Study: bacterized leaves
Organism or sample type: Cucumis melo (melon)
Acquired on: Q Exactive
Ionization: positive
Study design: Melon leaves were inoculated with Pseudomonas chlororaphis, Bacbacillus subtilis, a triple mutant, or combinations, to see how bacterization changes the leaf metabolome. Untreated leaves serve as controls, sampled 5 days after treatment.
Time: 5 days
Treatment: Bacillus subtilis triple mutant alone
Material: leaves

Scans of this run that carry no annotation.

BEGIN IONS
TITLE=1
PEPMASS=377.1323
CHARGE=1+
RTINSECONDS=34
143.0014 15
148.0369 23
158.9967 13
161.0118 14
176.0686 32
178.0488 12
179.0553 24
192.0632 16
204.0635 166
206.0426 110
207.0504 134
220.9974 15
299.1004 14
311.0999 17
317.1123 60
341.1120 8
359.1216 129
377.1324 999
END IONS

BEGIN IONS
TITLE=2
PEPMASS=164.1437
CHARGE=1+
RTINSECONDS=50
75.0018 16
100.0242 22
118.0661 19
121.0287 21
121.0888 16
136.0757 460
140.9824 17
164.1435 999
END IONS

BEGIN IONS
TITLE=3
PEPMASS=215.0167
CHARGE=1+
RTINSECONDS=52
84.0809 33
84.9597 172
142.0024 32
158.9274 75
176.9379 267
192.0882 33
194.9498 34
204.9336 77
215.0162 999
END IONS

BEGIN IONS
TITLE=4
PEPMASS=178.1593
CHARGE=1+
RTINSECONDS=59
88.0217 61
91.0543 83
119.0491 216
131.9739 17
149.9842 18
172.9532 198
178.1590 999
END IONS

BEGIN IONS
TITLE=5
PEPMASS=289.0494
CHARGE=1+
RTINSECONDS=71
84.9599 28
174.0226 78
192.0333 104
206.0490 12
207.0203 16
208.0283 11
215.0494 89
217.0653 72
220.0280 36
222.0440 13
231.0442 13
233.0605 31
235.0750 28
243.0449 54
244.0283 14
261.0546 999
279.0649 355
284.0714 26
END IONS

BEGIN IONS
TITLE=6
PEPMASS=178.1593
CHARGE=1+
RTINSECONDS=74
88.0215 21
91.0544 62
119.0492 183
131.9746 21
149.1204 22
154.9412 13
172.9522 86
178.1592 999
END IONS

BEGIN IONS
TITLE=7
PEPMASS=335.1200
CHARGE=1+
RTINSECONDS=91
198.0911 49
215.1187 94
226.0866 52
227.0821 30
229.0970 147
243.1129 301
245.0923 82
257.0922 111
259.1086 22
271.1077 999
273.1241 31
281.0927 22
287.1027 99
289.1183 58
299.1022 154
300.0869 58
317.1137 112
335.1239 46
END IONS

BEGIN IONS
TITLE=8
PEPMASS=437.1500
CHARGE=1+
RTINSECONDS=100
96.0642 14
134.0218 89
148.0373 25
178.9151 14
180.0639 30
192.0630 224
208.0582 999
220.0590 17
220.1395 16
222.0751 23
240.0538 22
268.0495 134
286.0609 22
387.0880 18
389.0625 20
401.3931 14
419.1129 221
428.0602 14
END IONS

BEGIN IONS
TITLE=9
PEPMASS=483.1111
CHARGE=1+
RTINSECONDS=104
99.9219 234
145.1616 286
159.0268 900
163.0395 291
268.0498 409
285.7174 293
347.0742 544
419.1133 999
437.1184 994
END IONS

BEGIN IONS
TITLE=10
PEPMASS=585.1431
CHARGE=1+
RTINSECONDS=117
124.8537 44
144.1736 40
307.1511 55
347.0744 66
365.0862 161
432.4682 45
453.6756 46
525.1251 81
553.1141 219
585.1412 999
END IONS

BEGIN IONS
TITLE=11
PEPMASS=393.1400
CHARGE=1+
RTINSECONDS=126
98.9755 74
116.9860 65
137.0599 326
138.0555 360
158.9965 238
177.0070 155
206.0814 193
219.0178 265
237.0284 224
238.1086 220
245.1056 79
255.0777 88
297.0856 81
315.0978 246
347.1377 999
357.1096 57
365.1498 369
375.1190 538
END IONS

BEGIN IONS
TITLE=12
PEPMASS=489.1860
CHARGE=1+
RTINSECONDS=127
82.0654 18
84.0812 6
98.0965 8
125.1074 534
137.0964 16
147.0444 17
163.0393 23
181.0531 6
305.0619 9
365.0849 185
489.1847 999
END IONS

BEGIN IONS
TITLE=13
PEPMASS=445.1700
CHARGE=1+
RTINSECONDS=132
85.1206 12
117.0339 14
135.0441 25
145.0285 141
163.0391 999
177.0550 347
185.2252 16
194.0419 14
201.1271 14
278.1420 15
325.0921 21
381.1045 17
413.1315 61
END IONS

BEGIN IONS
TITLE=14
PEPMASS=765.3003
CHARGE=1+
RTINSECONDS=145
162.0531 12
179.0551 84
180.0631 14
192.0633 14
208.0586 21
220.0592 12
227.0556 15
228.0634 208
234.0739 999
322.0922 54
365.1115 20
366.1192 17
391.1492 142
460.1463 17
502.1621 16
701.2403 18
733.2672 47
765.2994 55
END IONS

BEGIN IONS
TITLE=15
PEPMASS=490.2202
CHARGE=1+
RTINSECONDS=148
116.0705 21
122.0602 14
134.0812 206
136.0759 18
144.0442 12
163.0393 26
166.0866 38
172.0394 204
189.1273 20
190.0492 20
204.0657 999
207.0651 12
207.1381 33
208.0688 13
305.1126 50
339.1343 11
357.1451 69
458.1941 74
END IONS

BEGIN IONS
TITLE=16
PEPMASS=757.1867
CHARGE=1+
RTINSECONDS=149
147.0442 999
163.0393 224
182.0817 131
194.0813 204
212.0924 143
220.0970 65
283.0596 64
291.0871 68
299.0553 260
301.1184 89
313.0707 108
319.1299 87
329.0660 436
353.0663 170
383.0754 92
395.0763 70
431.0990 118
449.1079 91
END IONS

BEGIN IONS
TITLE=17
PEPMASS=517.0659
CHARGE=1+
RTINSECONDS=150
147.0443 29
175.0390 166
207.0654 432
345.0281 56
351.0178 93
369.0284 780
369.0748 29
369.1193 27
381.0290 86
387.0390 999
399.0389 258
405.0513 138
411.0401 142
417.0497 100
423.0382 27
429.0482 111
471.0595 66
489.0697 109
END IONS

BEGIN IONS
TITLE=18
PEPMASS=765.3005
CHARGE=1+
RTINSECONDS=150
111.0770 12
126.0773 14
134.1262 14
160.0385 14
164.8503 13
179.0558 94
181.9217 13
208.0577 18
222.0733 28
228.0635 227
234.0740 999
322.0937 26
391.1470 104
701.2501 19
733.2715 53
765.2921 19
END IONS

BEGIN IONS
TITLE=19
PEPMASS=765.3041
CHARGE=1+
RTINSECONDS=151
179.0555 148
228.0634 362
234.0742 999
257.2308 22
391.1480 118
576.5246 25
701.2310 26
733.2681 49
765.3003 32
END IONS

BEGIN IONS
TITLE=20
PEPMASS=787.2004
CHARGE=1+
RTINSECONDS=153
145.0285 358
163.0391 999
177.0548 902
299.0547 318
313.0703 348
325.0705 92
329.0651 547
339.0862 46
343.0821 478
353.0648 221
367.0822 243
383.0772 122
397.0925 135
409.0913 96
413.0881 96
431.0988 111
445.1127 155
449.1077 140
END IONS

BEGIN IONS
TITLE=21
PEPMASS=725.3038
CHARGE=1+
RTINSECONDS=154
152.0707 220
166.0864 145
172.0394 124
182.0813 263
194.0813 999
200.0918 33
204.0657 913
212.0919 986
259.1076 37
283.1077 51
301.1179 118
315.1336 58
319.1289 97
323.1026 32
325.1182 154
333.1445 97
357.1448 120
508.2079 36
END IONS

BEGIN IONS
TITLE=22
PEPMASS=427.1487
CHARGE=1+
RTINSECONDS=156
77.9443 18
91.0356 25
163.0391 129
242.0423 152
367.1271 46
395.1217 543
427.1475 999
END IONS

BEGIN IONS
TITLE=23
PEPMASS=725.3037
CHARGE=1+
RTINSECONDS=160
152.0708 209
166.0864 153
172.0393 130
182.0813 435
194.0813 974
200.0918 49
204.0658 999
212.0919 894
259.1077 48
283.1079 52
301.1183 137
315.1338 67
319.1289 110
323.1024 48
325.1184 145
333.1447 89
343.1292 40
357.1449 113
END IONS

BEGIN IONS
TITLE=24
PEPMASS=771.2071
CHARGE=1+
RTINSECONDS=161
117.0336 33
145.0285 237
177.0547 999
182.0813 59
194.0812 69
212.0919 43
283.0600 214
313.0704 345
321.0975 62
337.0707 162
339.1052 37
361.0708 40
367.0816 80
373.1404 33
379.0820 75
397.0918 62
415.1029 87
433.1128 77
END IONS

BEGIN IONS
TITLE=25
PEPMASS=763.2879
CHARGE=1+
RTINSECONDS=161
147.0444 11
148.0371 15
178.0474 23
179.0555 168
180.0596 30
204.0642 72
233.0662 13
234.0741 999
248.0892 44
249.0935 29
268.0488 16
329.1113 66
371.1230 11
379.1264 40
380.1347 38
389.1327 606
407.1415 16
437.0828 21
END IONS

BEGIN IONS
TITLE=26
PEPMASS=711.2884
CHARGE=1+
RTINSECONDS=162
152.0708 218
163.0396 35
166.0863 39
172.0394 34
182.0816 225
194.0813 999
204.0654 226
212.0920 846
228.0993 24
259.1092 42
283.1076 33
301.1185 118
311.1032 108
315.1334 28
319.1291 100
325.1181 45
333.1443 43
343.1295 146
END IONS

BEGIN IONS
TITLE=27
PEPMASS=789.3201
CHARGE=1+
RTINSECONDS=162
182.0814 124
194.0813 182
206.0807 56
212.0927 54
214.1076 108
222.0769 177
237.0995 220
238.1070 42
252.1229 999
254.1381 47
283.1102 31
301.1181 124
313.1182 30
325.0833 119
329.1150 35
357.1077 35
372.1307 58
486.5547 32
END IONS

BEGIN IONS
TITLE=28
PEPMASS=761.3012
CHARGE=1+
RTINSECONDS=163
148.0369 76
162.0525 22
179.0554 999
180.0632 160
222.0741 27
226.0476 10
226.1075 18
248.0894 760
321.1224 15
379.1267 55
380.1345 158
405.1638 100
486.2014 10
536.1995 20
761.3009 189
END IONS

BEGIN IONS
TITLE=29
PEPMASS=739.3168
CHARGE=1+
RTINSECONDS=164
136.0760 33
152.0711 37
172.0396 34
182.0813 131
194.0815 86
204.0656 255
212.0916 79
226.1076 999
259.1078 35
301.1182 49
313.1179 33
319.1295 41
333.1443 142
339.0986 34
341.1138 114
371.1252 46
373.1400 126
582.2083 33
END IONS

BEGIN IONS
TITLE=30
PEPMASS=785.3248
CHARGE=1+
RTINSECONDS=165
86.8930 39
136.0760 90
182.0818 237
201.7790 46
226.1075 999
303.1335 309
315.1324 66
319.1295 168
331.1281 86
332.1364 99
333.1444 213
349.1391 95
371.1237 254
534.1872 81
667.4504 59
END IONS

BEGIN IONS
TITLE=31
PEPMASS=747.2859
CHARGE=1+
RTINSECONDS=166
179.0554 219
234.0739 405
299.0769 49
317.0900 159
339.0952 54
361.0799 999
380.1355 44
391.1469 40
393.1059 140
473.1580 44
474.1631 47
518.1536 65
527.1666 50
559.1957 46
639.2437 35
683.2306 111
715.2599 228
747.2853 572
END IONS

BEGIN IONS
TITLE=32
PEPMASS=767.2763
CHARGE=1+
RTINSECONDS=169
179.0553 100
207.0641 47
240.2882 49
299.0742 61
314.0970 102
336.2826 53
341.0768 346
356.0999 79
469.1562 73
482.9870 61
491.9164 59
512.1649 999
614.1688 53
691.4507 64
759.6915 64
767.2659 283
END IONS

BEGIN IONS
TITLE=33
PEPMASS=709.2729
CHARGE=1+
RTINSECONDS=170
138.0915 44
163.0395 34
166.0861 76
175.0391 32
196.0971 30
204.0656 84
311.1027 54
327.1351 38
339.0975 216
339.1353 134
355.1284 100
357.1076 32
367.1299 149
371.1238 56
399.1559 63
492.2124 38
520.2065 200
552.2344 999
END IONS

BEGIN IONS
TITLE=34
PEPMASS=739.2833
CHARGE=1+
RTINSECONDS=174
166.0863 78
182.0815 199
279.0763 79
295.1071 146
325.1187 68
339.0981 104
341.1138 199
367.0927 127
368.1008 719
369.1086 791
387.1186 67
399.1191 999
400.1269 585
401.1352 149
475.1390 97
534.1874 277
566.2141 177
582.2094 112
END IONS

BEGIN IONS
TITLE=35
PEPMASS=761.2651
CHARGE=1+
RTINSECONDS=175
179.0554 138
248.0653 67
248.0895 999
332.0740 57
346.0929 141
347.1012 177
363.0951 80
390.0802 340
391.0897 379
405.1649 46
407.0854 61
408.0912 43
421.1016 136
422.1092 324
423.1148 273
551.2280 35
559.2844 42
578.1744 520
END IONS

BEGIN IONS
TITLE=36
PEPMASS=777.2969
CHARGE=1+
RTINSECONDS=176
314.0629 32
317.0907 25
329.0860 51
332.0773 204
347.1006 295
363.0965 26
369.1061 94
390.0835 62
391.0903 999
422.1090 50
423.1164 427
556.1690 79
588.1958 303
589.2040 64
620.2218 81
713.2521 42
745.2690 76
777.2968 366
END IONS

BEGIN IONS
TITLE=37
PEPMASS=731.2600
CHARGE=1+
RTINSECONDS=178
148.0366 92
163.0393 135
179.0553 432
316.0823 101
347.1009 91
348.1078 99
358.1137 154
360.0734 101
361.0803 194
379.1270 148
380.1349 108
392.0981 189
498.2000 94
516.2128 290
542.1898 370
548.1644 999
574.2167 199
699.2671 103
END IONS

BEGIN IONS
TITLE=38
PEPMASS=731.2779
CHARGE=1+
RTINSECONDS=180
163.0390 999
164.0424 314
179.0552 529
287.1024 253
288.1055 260
305.1119 365
306.1149 233
357.1079 470
358.1110 494
361.0798 119
514.1948 220
516.2083 299
542.1874 805
548.1651 734
574.2157 292
575.1862 198
699.2625 424
731.2886 629
END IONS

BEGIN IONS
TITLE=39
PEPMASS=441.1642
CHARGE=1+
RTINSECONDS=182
85.0287 34
172.2140 21
203.0515 21
261.8134 25
377.1124 152
379.1270 48
409.1398 999
441.1667 91
END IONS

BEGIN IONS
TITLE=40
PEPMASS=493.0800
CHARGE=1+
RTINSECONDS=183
85.0287 15
139.0162 11
151.1124 9
160.9976 53
163.0385 9
177.0536 11
179.0080 113
196.9740 165
243.0836 104
255.0160 329
255.0419 17
261.0948 81
272.9823 207
341.0616 57
361.0493 9
379.1006 18
417.0685 294
493.0779 999
END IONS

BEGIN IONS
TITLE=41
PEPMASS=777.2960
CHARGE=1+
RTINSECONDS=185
180.0627 23
218.0784 37
285.1202 38
298.0690 82
329.8380 24
338.0634 49
497.1553 82
512.1819 159
515.1673 88
528.1763 80
530.1903 999
556.1689 494
562.2148 181
588.1990 323
620.2233 84
713.2432 257
745.2698 277
777.2940 107
END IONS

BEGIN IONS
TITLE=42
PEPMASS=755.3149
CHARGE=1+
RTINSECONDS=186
108.0806 40
136.0755 59
276.0870 115
303.1322 84
315.1338 127
339.0981 93
371.1232 90
474.1698 39
488.1792 38
490.1942 54
502.1691 40
506.1926 135
534.1870 471
566.2141 999
584.2202 41
598.2399 637
641.2253 165
673.2530 92
END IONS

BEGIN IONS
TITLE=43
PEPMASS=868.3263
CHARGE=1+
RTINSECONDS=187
136.0758 31
164.0708 116
430.1389 32
431.1477 33
460.1519 83
472.1481 30
488.1448 30
492.1768 75
502.1626 121
520.1743 30
523.1934 35
531.1617 70
534.1871 39
546.1483 34
552.1980 31
563.1901 999
564.1982 251
578.1789 203
END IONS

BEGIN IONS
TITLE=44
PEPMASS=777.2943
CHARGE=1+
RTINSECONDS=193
283.0450 139
288.0848 154
298.0689 200
302.1003 298
314.0636 358
329.0870 600
341.1120 260
393.0703 139
425.0959 999
440.1201 198
441.1270 234
459.1726 299
574.1808 184
596.1840 395
606.2070 675
620.2228 168
621.2300 395
777.2946 691
END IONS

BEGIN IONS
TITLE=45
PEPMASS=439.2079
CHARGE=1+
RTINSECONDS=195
135.0680 133
229.0976 196
243.1130 122
245.0921 308
256.0848 148
257.0917 254
259.1077 167
271.1077 999
272.1147 117
281.0925 209
287.1035 506
299.1034 303
300.1116 247
304.0811 145
305.1149 201
317.1145 209
318.1205 232
335.1246 270
END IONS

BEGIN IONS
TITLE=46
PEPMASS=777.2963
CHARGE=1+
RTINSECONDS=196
283.0450 142
288.0839 139
298.0683 186
302.0995 355
314.0639 223
329.0874 386
341.1120 222
393.0706 212
425.0964 999
440.1186 203
441.1274 174
459.1742 231
574.1791 156
596.1856 373
606.2065 689
620.2227 154
621.2274 433
777.2952 625
END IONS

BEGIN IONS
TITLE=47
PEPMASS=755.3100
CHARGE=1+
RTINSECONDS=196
136.0760 108
194.0816 54
212.0911 86
241.0966 53
275.0787 46
280.1180 162
287.1021 270
301.1199 82
305.1136 248
306.0979 224
355.1291 46
385.1044 205
387.1563 126
417.1295 788
432.1548 44
534.1852 110
566.2136 382
598.2406 999
END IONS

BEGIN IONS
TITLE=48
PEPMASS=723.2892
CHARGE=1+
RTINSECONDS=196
136.0760 34
248.0920 80
276.0862 26
278.0659 35
280.1178 70
287.1030 36
293.0894 23
301.1171 46
305.1133 30
306.0973 142
442.1423 23
474.1672 51
488.1799 22
502.1604 51
506.1916 25
516.1768 22
534.1871 291
566.2137 999
END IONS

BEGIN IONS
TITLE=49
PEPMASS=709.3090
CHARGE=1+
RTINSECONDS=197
108.0808 31
150.0915 42
152.0707 226
166.0863 63
172.0392 52
182.0813 210
194.0813 999
204.0658 332
212.0920 842
259.1075 45
283.1080 47
301.1180 142
309.1230 55
315.1339 40
319.1287 88
333.1447 70
341.1504 39
351.1554 21
END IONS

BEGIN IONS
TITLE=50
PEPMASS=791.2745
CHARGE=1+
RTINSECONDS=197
92.9364 40
175.9698 44
548.7926 53
588.1613 192
592.1938 60
603.1812 100
620.1850 999
635.2090 748
722.9660 53
791.2726 184
END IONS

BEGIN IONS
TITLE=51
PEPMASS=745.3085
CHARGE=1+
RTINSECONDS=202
163.0390 29
179.0552 92
248.0895 72
279.0742 17
288.0853 54
302.1002 180
314.0636 280
327.0955 83
329.0872 309
372.1313 36
379.1275 45
380.1351 35
514.1588 34
542.1550 234
557.1785 36
574.1804 999
588.1958 289
589.2032 150
END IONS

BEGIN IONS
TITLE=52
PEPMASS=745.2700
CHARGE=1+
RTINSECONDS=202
179.0549 27
232.0947 20
279.0749 26
283.0453 21
288.0845 43
297.0849 23
302.1000 167
314.0635 280
327.0958 70
329.0872 320
514.1598 20
542.1538 234
546.1858 22
557.1797 56
574.1805 999
588.1958 366
589.2040 186
745.2700 453
END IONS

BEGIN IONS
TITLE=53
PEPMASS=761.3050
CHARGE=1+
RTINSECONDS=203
103.0202 42
163.0394 54
193.8821 66
291.1201 66
407.1662 90
558.2432 96
572.1329 187
590.1518 91
604.1630 110
613.2993 522
657.2881 313
717.3101 390
761.3019 999
END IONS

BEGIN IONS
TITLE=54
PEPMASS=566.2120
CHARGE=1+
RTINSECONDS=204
136.0755 76
163.0392 306
207.0657 36
248.0921 209
249.0996 34
276.0862 132
278.0659 122
280.1196 36
293.0917 39
301.1185 109
306.0968 364
456.1593 59
474.1694 135
484.1466 33
502.1599 184
506.1917 70
534.1883 764
566.2139 999
END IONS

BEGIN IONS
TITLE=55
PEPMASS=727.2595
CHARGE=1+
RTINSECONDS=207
161.0599 75
172.0733 35
177.0548 114
179.0553 32
215.1075 36
329.0900 29
357.1087 38
452.1600 74
480.1537 999
482.1682 91
495.1825 120
512.1807 104
524.1447 229
539.1666 748
556.1672 186
570.1855 696
571.1949 316
727.2592 581
END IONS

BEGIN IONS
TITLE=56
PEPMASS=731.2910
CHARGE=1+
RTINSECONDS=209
179.0555 195
234.0741 999
317.0895 96
330.0966 111
331.1074 65
345.1214 156
361.0798 664
364.1399 82
389.1102 85
391.1498 38
393.1061 62
421.1392 81
422.1466 61
458.1696 33
543.1975 66
667.2333 30
699.2667 149
731.2885 267
END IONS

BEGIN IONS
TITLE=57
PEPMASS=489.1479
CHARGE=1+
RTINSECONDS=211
136.0755 49
219.1920 55
269.0898 95
273.1224 82
337.1166 379
339.0963 43
343.0983 52
349.0771 102
353.1113 388
363.0926 58
369.1429 999
381.1073 460
385.1367 170
397.1010 66
401.1690 498
413.1316 298
457.1193 359
489.1487 293
END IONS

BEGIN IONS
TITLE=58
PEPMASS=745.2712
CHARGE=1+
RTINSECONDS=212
113.8897 53
172.0737 132
238.1336 59
248.0888 79
314.0629 330
329.0870 337
357.1078 64
452.2402 55
542.1537 247
574.1801 999
588.1928 280
589.2043 113
597.2974 74
701.3163 90
745.2812 673
END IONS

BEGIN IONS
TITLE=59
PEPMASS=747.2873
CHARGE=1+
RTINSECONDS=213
77.9976 21
248.0891 44
364.1039 132
365.1117 99
379.1271 321
381.1041 45
391.1769 31
397.1354 145
411.1536 999
435.1651 40
539.1764 35
544.1710 35
568.2275 133
576.1943 243
590.2109 178
591.2197 138
729.3092 44
747.2845 203
END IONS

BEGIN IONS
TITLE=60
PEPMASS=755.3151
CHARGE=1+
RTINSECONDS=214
152.0714 236
182.0815 359
194.0816 999
212.0921 932
243.1140 254
271.1084 244
295.1082 470
301.1179 299
319.1294 428
323.1029 365
325.1191 499
327.1331 261
335.1247 175
355.1292 752
357.1448 666
387.1571 301
389.1718 183
550.2189 234
END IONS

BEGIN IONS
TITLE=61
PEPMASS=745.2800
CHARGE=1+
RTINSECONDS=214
172.0733 83
179.0557 76
203.9375 53
248.0898 780
290.1031 54
309.0847 68
314.0632 236
329.0867 369
341.1120 57
347.0984 61
363.0947 70
542.1528 270
557.1791 78
574.1803 999
588.1962 290
589.2045 228
634.4058 59
745.2816 549
END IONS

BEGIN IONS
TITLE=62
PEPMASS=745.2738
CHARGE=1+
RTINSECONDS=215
172.0733 85
248.0899 456
283.0444 141
302.0995 168
314.0640 262
329.0888 298
341.1147 61
347.1003 69
359.1211 81
363.0941 65
378.1191 72
411.1530 67
542.1537 169
574.1815 999
578.1758 71
588.2003 317
589.2040 268
745.2803 764
END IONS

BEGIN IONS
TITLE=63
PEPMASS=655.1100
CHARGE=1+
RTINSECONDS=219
163.0391 42
173.0965 40
179.0086 73
196.9747 51
215.1069 71
255.0166 316
272.9833 43
284.8781 38
304.8914 39
366.6687 41
369.9184 38
388.1652 40
405.1176 83
539.8928 40
579.1016 181
655.1111 999
END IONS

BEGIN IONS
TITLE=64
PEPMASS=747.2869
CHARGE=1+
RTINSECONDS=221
204.0636 40
232.0949 21
251.0707 17
349.0810 22
364.1024 120
365.1124 113
373.7271 18
379.1267 353
389.1677 19
396.1266 26
397.1367 139
411.1534 999
544.1703 21
568.2286 123
576.1939 216
590.2145 133
591.2208 75
747.2859 133
END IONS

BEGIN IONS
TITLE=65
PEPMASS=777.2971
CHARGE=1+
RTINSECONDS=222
83.9403 18
179.0557 131
181.8047 19
208.0594 31
234.0741 999
246.7282 19
378.1194 109
663.2552 22
713.2440 28
717.2128 22
745.2579 32
END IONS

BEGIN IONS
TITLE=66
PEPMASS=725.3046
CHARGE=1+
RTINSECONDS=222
162.0548 55
194.0809 60
233.0932 92
283.1085 60
290.1026 68
304.1175 252
315.1347 82
325.1199 64
343.1296 160
357.1448 170
359.1220 50
389.1721 264
462.1659 86
476.1837 45
536.2028 999
560.2006 47
568.2311 337
569.2392 436
END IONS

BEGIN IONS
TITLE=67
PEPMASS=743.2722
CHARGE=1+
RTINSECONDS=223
95.9097 45
133.0646 51
158.1940 57
206.1266 56
219.0421 60
273.1110 89
351.1418 180
407.1698 77
431.2509 65
525.2094 76
539.2251 109
540.2349 368
595.2904 455
639.2758 384
683.3434 522
699.2979 616
726.0992 70
743.2802 999
END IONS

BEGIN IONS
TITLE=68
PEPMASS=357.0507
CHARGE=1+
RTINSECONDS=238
90.9767 66
91.0576 999
93.0367 33
220.9340 38
324.9872 158
342.9981 216
END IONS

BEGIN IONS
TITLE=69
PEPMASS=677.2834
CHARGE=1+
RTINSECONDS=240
122.0600 30
218.0814 699
236.0918 153
243.1132 111
246.0771 111
250.1075 999
261.1233 31
271.1075 359
289.1184 667
311.1378 48
339.1345 295
351.0988 100
357.1468 56
371.1606 122
472.1858 36
488.1839 204
490.1942 31
520.2086 126
END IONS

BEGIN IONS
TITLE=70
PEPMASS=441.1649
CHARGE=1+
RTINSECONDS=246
111.0937 36
115.9764 43
304.8171 45
345.0843 174
349.1175 62
377.1119 891
409.1375 999
END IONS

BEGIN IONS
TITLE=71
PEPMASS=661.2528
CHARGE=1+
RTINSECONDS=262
171.7903 24
201.0560 28
323.7690 31
472.1745 125
518.6710 28
559.2178 396
587.2151 57
619.2417 999
661.2527 415
END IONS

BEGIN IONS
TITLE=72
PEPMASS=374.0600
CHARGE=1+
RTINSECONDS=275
98.9843 999
100.9886 12
137.1513 10
174.9922 265
176.9892 127
201.0974 10
251.0013 67
252.9975 121
329.0063 65
END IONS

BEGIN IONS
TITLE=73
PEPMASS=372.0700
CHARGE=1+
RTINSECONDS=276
98.9842 999
104.1196 10
174.9923 342
251.0000 184
327.0071 72
END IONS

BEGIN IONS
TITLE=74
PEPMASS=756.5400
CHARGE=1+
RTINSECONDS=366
81.0702 12
86.0966 125
95.0858 30
112.9997 17
125.0000 67
169.0264 42
175.1484 29
177.1278 17
179.1432 12
184.0735 999
289.2157 12
313.2737 14
314.2784 13
331.2628 134
332.2664 129
387.2901 53
388.2945 74
644.5353 86
END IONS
